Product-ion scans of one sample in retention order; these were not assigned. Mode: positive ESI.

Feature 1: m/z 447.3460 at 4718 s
#mass/charge | int
429.4788 | 4
307.1990 | 40
289.1213 | 100
287.9616 | 2
166.9957 | 2
148.9612 | 9
141.0568 | 83
99.0629 | 20
85.0532 | 24

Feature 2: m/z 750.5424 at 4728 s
#mass/charge | int
732.7697 | 19
707.6067 | 9
626.7943 | 18
609.7023 | 11
392.4258 | 12
390.3293 | 100
387.3337 | 10
365.3768 | 3
364.3076 | 24
361.3124 | 22
359.3613 | 3
184.1378 | 2

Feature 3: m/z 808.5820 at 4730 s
#mass/charge | int
808.5797 | 11
749.5056 | 17
625.5154 | 28
624.5609 | 3
624.5097 | 3
603.5342 | 11
184.0732 | 100
146.9818 | 20
124.9997 | 2

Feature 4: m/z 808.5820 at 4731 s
#mass/charge | int
750.6589 | 13
749.6907 | 100
748.7502 | 11
626.6959 | 2
625.6721 | 24
537.6621 | 5
535.6213 | 3
184.0054 | 10

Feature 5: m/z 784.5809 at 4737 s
#mass/charge | int
767.8139 | 4
766.8483 | 4
726.6561 | 4
725.6570 | 69
724.6562 | 18
643.7279 | 7
601.7230 | 9
600.7898 | 3
184.9843 | 4
184.0227 | 100

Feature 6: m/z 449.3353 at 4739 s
#mass/charge | int
434.1224 | 18
433.2861 | 18
432.5058 | 50
428.4885 | 19
419.7976 | 11
413.5022 | 20
410.4882 | 14
403.4732 | 15
393.2732 | 11
391.3957 | 68
390.1711 | 20
389.2907 | 44
383.4323 | 11
321.3176 | 12
309.3173 | 18
308.2819 | 28
291.2265 | 87
290.2238 | 100
289.1519 | 39
179.0527 | 24
167.0456 | 21
165.1866 | 11
151.1101 | 19
149.0283 | 26
142.0294 | 47
141.0942 | 86
99.1200 | 19
85.0501 | 38

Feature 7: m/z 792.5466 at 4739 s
#mass/charge | int
733.5157 | 3
651.5318 | 33
650.5195 | 17
629.5432 | 3
628.5366 | 3
341.3049 | 3
186.0777 | 3
185.0769 | 5
184.0733 | 100
164.0084 | 12
146.9819 | 5
124.9997 | 3
120.9661 | 8
95.0854 | 3

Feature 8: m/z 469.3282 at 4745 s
#mass/charge | int
460.7298 | 25
453.3391 | 4
452.4683 | 100
451.5069 | 58
441.7220 | 5
440.3254 | 5
433.3922 | 8
430.4675 | 14
428.1794 | 4
427.4446 | 4
411.3313 | 18
410.3523 | 16
409.3690 | 49
407.3687 | 8
393.3310 | 5
385.2213 | 6
382.3408 | 4
369.4177 | 4
352.4315 | 9
341.1875 | 6
337.3475 | 6
330.2858 | 9
329.2177 | 99
315.3207 | 6
297.3456 | 4
287.2446 | 4
213.1559 | 8
171.1935 | 7

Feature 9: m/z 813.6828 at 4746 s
#mass/charge | int
813.6841 | 26
795.7858 | 26
771.6972 | 18
770.7556 | 4
755.5378 | 5
754.6086 | 13
753.6277 | 9
691.7302 | 3
673.6270 | 15
529.3632 | 4
528.3888 | 5
508.3603 | 2
463.2843 | 4
183.9688 | 100

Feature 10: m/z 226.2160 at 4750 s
#mass/charge | int
209.2511 | 22
194.1518 | 14
193.1676 | 17
191.2049 | 18
186.0440 | 8
185.2110 | 69
184.2143 | 75
183.1334 | 14
181.0668 | 6
180.0796 | 16
167.1951 | 84
166.1900 | 100
163.9633 | 6
137.0493 | 5
123.0366 | 40
101.0522 | 9
86.0916 | 87
83.0896 | 22
72.0932 | 51

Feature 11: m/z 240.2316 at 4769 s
#mass/charge | int
222.1758 | 79
221.2563 | 4
212.1241 | 20
204.1102 | 6
200.0257 | 6
198.1620 | 12
182.9503 | 5
182.0646 | 100
181.0042 | 42
166.2105 | 4
163.0985 | 6
155.1686 | 5
152.0641 | 8
150.1605 | 5
139.8623 | 2
134.0135 | 3
133.1592 | 7
122.9024 | 3
87.0755 | 6
86.1113 | 23
69.0905 | 3

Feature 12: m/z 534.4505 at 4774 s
#mass/charge | int
526.1929 | 22
524.4041 | 19
517.5200 | 100
515.5624 | 27
499.7850 | 20
499.0625 | 17
491.9955 | 20
490.5444 | 19
488.6608 | 10
481.4727 | 10
476.3844 | 53
475.4997 | 48
474.4658 | 21
471.5780 | 9
450.4493 | 11
449.3918 | 16
442.4646 | 10
437.5329 | 11
424.0977 | 23
415.3702 | 15
378.3599 | 17
375.1522 | 25
360.3522 | 11
351.3368 | 14
349.1549 | 23
263.2666 | 13
227.0351 | 12
171.1663 | 10

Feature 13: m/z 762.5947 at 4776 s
#mass/charge | int
745.7834 | 7
744.7282 | 6
719.5466 | 13
702.6611 | 2
638.9226 | 3
621.6175 | 11
506.3970 | 3
385.3943 | 3
378.2540 | 7
185.9381 | 8
184.9872 | 14
183.9654 | 100

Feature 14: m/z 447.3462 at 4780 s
#mass/charge | int
431.2889 | 2
429.4775 | 3
307.2223 | 41
289.1704 | 100
288.0581 | 2
148.9668 | 9
141.0669 | 83
99.0561 | 23
85.0677 | 28

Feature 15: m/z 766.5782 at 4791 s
#mass/charge | int
749.8170 | 3
723.5697 | 15
708.8151 | 2
707.5966 | 46
625.6346 | 100
624.6559 | 2
583.6855 | 2
526.4260 | 4
521.5865 | 3
493.5891 | 2
467.4481 | 3
184.0128 | 41

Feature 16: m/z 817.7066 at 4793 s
#mass/charge | int
800.7796 | 12
799.8768 | 34
781.7731 | 2
775.8818 | 3
774.6524 | 16
759.4486 | 2
758.6653 | 43
757.6756 | 8
743.7643 | 2
694.5540 | 4
677.6130 | 4
676.6494 | 12
671.9668 | 2
186.0149 | 6
185.0119 | 28
184.0008 | 100

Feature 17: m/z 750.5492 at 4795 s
#mass/charge | int
732.7021 | 20
707.7533 | 10
626.7225 | 19
609.7456 | 9
392.3296 | 11
390.3440 | 100
387.3575 | 12
365.4172 | 2
364.3085 | 19
361.3336 | 21
359.3977 | 2
184.0779 | 3

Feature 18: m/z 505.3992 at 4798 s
#mass/charge | int
497.6085 | 11
496.8966 | 54
495.6908 | 8
489.4239 | 6
488.5305 | 55
487.5164 | 100
477.5813 | 6
469.4815 | 14
463.3888 | 10
459.5447 | 12
455.5281 | 6
448.2650 | 9
447.3148 | 39
445.3836 | 32
444.6599 | 10
439.4754 | 10
420.4747 | 8
417.4489 | 11
403.2336 | 11
386.3372 | 11
385.3824 | 8
345.3625 | 8
329.2446 | 6
311.1751 | 6
234.0697 | 7
191.1651 | 9
190.2395 | 7
163.0128 | 8

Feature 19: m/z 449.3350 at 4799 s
#mass/charge | int
432.4085 | 37
420.2453 | 8
419.2079 | 58
410.4357 | 11
408.1836 | 7
405.3184 | 19
403.3563 | 33
392.2596 | 9
391.2541 | 80
390.2896 | 10
389.4416 | 24
375.4087 | 14
357.2859 | 9
333.3480 | 11
309.3393 | 41
308.3136 | 15
305.3234 | 7
291.2789 | 85
290.3058 | 77
221.2336 | 8
179.0710 | 11
162.0544 | 8
150.1337 | 11
142.1440 | 100
141.0254 | 88
100.1097 | 8
99.0672 | 15
85.0348 | 39

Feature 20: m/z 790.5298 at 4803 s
#mass/charge | int
790.5323 | 9
747.4935 | 12
649.5168 | 36
627.5341 | 7
186.0778 | 3
185.0769 | 12
184.0732 | 100
164.0083 | 14
120.9661 | 4

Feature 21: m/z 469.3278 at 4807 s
#mass/charge | int
460.7672 | 17
452.4579 | 94
451.5379 | 73
450.8662 | 24
433.4660 | 12
411.4529 | 19
410.3021 | 7
409.3077 | 50
406.3616 | 5
395.3028 | 4
384.2949 | 5
369.2219 | 4
349.3181 | 8
337.3492 | 5
336.0598 | 4
331.2766 | 5
330.2737 | 19
329.3436 | 100
315.2155 | 4
307.2662 | 5
305.2737 | 5
286.1887 | 4
283.0900 | 5
257.2789 | 5
213.1588 | 10
205.0974 | 6
181.1058 | 5
171.0485 | 8

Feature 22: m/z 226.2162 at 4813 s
#mass/charge | int
209.2152 | 38
199.1763 | 7
198.0158 | 6
194.2470 | 22
193.2486 | 14
190.1477 | 4
185.0493 | 18
183.2362 | 6
181.0826 | 9
168.0775 | 8
166.1397 | 100
165.1930 | 18
156.1106 | 4
150.0267 | 3
144.1904 | 4
140.1009 | 7
138.1465 | 13
124.0411 | 5
122.0255 | 3
100.1341 | 16

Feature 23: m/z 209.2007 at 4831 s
#mass/charge | int
191.2146 | 100
181.1659 | 4
168.0188 | 3
167.0787 | 21
166.0995 | 4
153.1973 | 13
152.1732 | 2
149.1220 | 4
139.1662 | 6
135.1794 | 9
124.1561 | 3
111.1009 | 3
93.0366 | 3

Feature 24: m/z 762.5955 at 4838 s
#mass/charge | int
745.7665 | 8
744.8533 | 12
719.5999 | 18
663.8832 | 3
638.7712 | 5
621.7431 | 13
378.3826 | 7
186.1284 | 8
184.9979 | 18
184.0549 | 100

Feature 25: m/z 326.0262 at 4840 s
#mass/charge | int
318.2919 | 5
317.3478 | 12
309.2074 | 31
308.2789 | 100
307.3454 | 15
291.3592 | 8
283.7302 | 7
282.2645 | 5
279.2436 | 11
270.3221 | 11
268.0256 | 17
267.1642 | 33
265.9351 | 96
263.2490 | 6
248.2073 | 5
239.1090 | 6
237.1249 | 5
198.2343 | 7
196.1703 | 4
186.0920 | 5
183.1727 | 11
181.0699 | 5
180.0190 | 10
173.1992 | 4
169.1818 | 6
153.9199 | 5
127.0502 | 6
123.0295 | 7

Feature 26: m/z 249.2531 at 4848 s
#mass/charge | int
232.1748 | 3
231.2582 | 10
132.0934 | 100
118.0729 | 27

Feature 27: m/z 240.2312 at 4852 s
#mass/charge | int
224.1106 | 3
223.2291 | 12
222.2115 | 44
204.1911 | 8
198.1894 | 26
194.1877 | 11
182.0735 | 58
181.1849 | 100
180.1066 | 42
178.1342 | 6
170.1311 | 9
169.1973 | 4
150.1286 | 4
140.1098 | 2
134.0280 | 3
115.1143 | 6
111.0952 | 3

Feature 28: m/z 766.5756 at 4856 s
#mass/charge | int
749.5480 | 8
748.3726 | 3
723.6664 | 19
708.8703 | 3
707.6675 | 56
625.6805 | 100
583.6733 | 3
526.4746 | 6
521.6267 | 3
480.4699 | 2
184.0144 | 50

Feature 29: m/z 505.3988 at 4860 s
#mass/charge | int
497.4665 | 17
496.8543 | 62
495.9401 | 22
488.4473 | 23
477.5156 | 11
469.4925 | 36
463.4359 | 11
461.3370 | 14
449.9573 | 11
447.4442 | 100
446.7177 | 23
445.3427 | 65
432.4256 | 19
429.4102 | 16
428.4465 | 12
420.1071 | 12
419.3837 | 24
409.8535 | 10
363.4133 | 14
351.1740 | 10
347.2062 | 13
331.2569 | 12
292.2453 | 11
291.1700 | 15
287.1671 | 10
274.2274 | 12
267.3037 | 13
253.1401 | 13

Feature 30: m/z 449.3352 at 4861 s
#mass/charge | int
439.9423 | 7
432.4063 | 34
431.4366 | 100
421.4231 | 7
419.9269 | 16
408.2857 | 11
407.4459 | 12
392.2884 | 6
391.3219 | 40
389.7490 | 29
388.8710 | 14
364.8278 | 10
315.3068 | 9
309.1888 | 38
308.2484 | 20
299.2869 | 7
291.2138 | 46
290.1966 | 46
289.2790 | 17
179.1243 | 14
161.9945 | 5
151.0557 | 10
149.1779 | 7
143.1270 | 7
142.1203 | 39
141.1627 | 52
86.0238 | 17
85.0750 | 32

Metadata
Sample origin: Papio anubis
Mass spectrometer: LTQ Orbitrap Velos (Thermo Scientific)
Material: fetal cardiac tissue
Study: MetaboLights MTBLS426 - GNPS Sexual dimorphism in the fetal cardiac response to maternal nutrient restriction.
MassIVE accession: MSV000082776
